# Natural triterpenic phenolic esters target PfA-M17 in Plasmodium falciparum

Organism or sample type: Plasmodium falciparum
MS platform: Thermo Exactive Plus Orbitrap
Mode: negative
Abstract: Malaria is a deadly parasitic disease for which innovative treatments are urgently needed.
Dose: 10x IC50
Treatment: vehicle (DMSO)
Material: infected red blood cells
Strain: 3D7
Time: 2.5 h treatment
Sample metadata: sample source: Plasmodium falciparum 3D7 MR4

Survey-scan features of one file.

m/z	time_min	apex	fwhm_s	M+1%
370.892	13.92	1.2e6	4	-
270.977	13.92	7.0e5	7	-
171.067	13.92	5.8e5	6	-
174.973	13.92	5.3e5	3	-
479.048	13.92	5.0e5	6	-
624.852	13.93	1.9e6	6	-
203.056	13.93	6.6e5	6	-
176.960	13.96	2.5e6	13	-
347.171	13.96	2.2e6	6	16
131.071	13.96	1.7e6	7	8
196.976	13.97	6.8e5	6	-
154.966	13.98	6.6e5	5	-
175.097	13.99	2.0e6	2	-
558.064	13.99	7.2e5	6	-
208.061	13.99	5.5e5	5	-
141.056	14.00	1.0e6	6	9
111.082	14.01	4.7e6	4	8
127.076	14.01	9.7e5	8	8
136.077	14.01	9.6e5	15	10
598.052	14.02	1.5e6	5	15
174.960	14.02	1.3e6	10	-
299.234	14.03	4.9e5	11	-
372.903	14.04	1.0e6	12	-
415.354	14.07	4.6e6	9	25
218.140	14.07	3.2e6	9	-
161.082	14.07	2.4e6	7	8
215.184	14.07	2.0e6	11	7
391.310	14.08	1.5e6	9	21
302.234	14.10	4.3e6	8	15
355.260	14.10	2.0e6	11	20
248.023	14.10	1.9e6	5	8
777.950	14.13	1.7e6	6	15
427.019	14.13	5.4e5	6	-
452.953	14.14	3.9e6	6	7
174.961	14.14	1.0e6	19	-
628.917	14.14	7.9e5	6	8
853.052	14.14	7.7e5	4	23
174.961	14.14	5.8e5	7	-
704.018	14.15	7.4e5	4	16
378.098	14.16	1.5e6	5	15
305.045	14.17	3.2e6	2	-
344.245	14.19	5.1e5	30	-
401.016	14.20	1.6e6	6	10
303.084	14.20	1.1e6	5	-
377.136	14.20	6.1e5	5	17
305.081	14.22	7.4e5	6	11
174.953	14.23	9.0e5	12	-
246.171	14.23	6.7e5	46	15
218.140	14.24	3.3e6	10	-
182.988	14.24	2.4e6	5	-
158.119	14.24	1.6e6	25	-
260.150	14.24	1.3e6	21	15
664.118	14.24	5.9e5	6	22
196.939	14.25	1.1e6	72	-
226.996	14.25	8.3e5	6	-
268.192	14.25	7.4e5	14	19
481.009	14.26	9.6e5	5	13
572.080	14.26	5.4e5	6	15
191.020	14.29	4.0e6	4	-
174.953	14.29	8.3e5	18	-
200.129	14.29	6.0e5	13	14
232.155	14.30	4.5e6	11	-
341.039	14.30	1.9e6	6	11
284.223	14.34	1.3e6	8	18
410.028	14.35	9.4e5	5	11
362.617	14.35	5.3e5	6	37
158.082	14.36	6.6e5	6	-
464.098	14.36	5.4e5	5	19
457.603	14.37	6.7e5	6	29
224.057	14.37	6.5e5	5	11
191.020	14.38	4.5e6	7	-
272.223	14.38	8.5e5	7	-
174.960	14.38	6.7e5	6	-
182.988	14.39	4.1e6	9	4
286.239	14.40	3.6e6	7	17
280.132	14.40	8.2e5	8	14
243.010	14.40	6.6e5	25	-
112.986	14.40	5.9e5	28	-
496.027	14.42	1.7e6	5	13
302.052	14.42	1.6e6	5	14
462.067	14.42	9.3e5	5	16
191.092	14.43	4.4e6	3	-
182.988	14.43	3.7e6	3	-
304.177	14.43	2.1e6	10	15
306.048	14.44	1.5e6	2	-
174.953	14.44	5.6e5	9	-
172.098	14.45	3.0e6	7	8
215.176	14.45	1.3e6	12	-
129.056	14.47	2.1e6	6	6
191.093	14.48	4.0e6	6	-
329.281	14.48	1.1e6	13	21
481.009	14.49	1.2e6	5	12
169.048	14.49	9.3e5	36	-
718.306	14.49	7.1e5	6	36
173.082	14.50	4.0e6	12	-
401.339	14.50	7.8e5	24	25
212.129	14.52	6.1e5	19	13
369.590	14.53	8.4e5	6	30
217.072	14.54	4.7e6	4	10
224.057	14.55	9.7e5	6	11
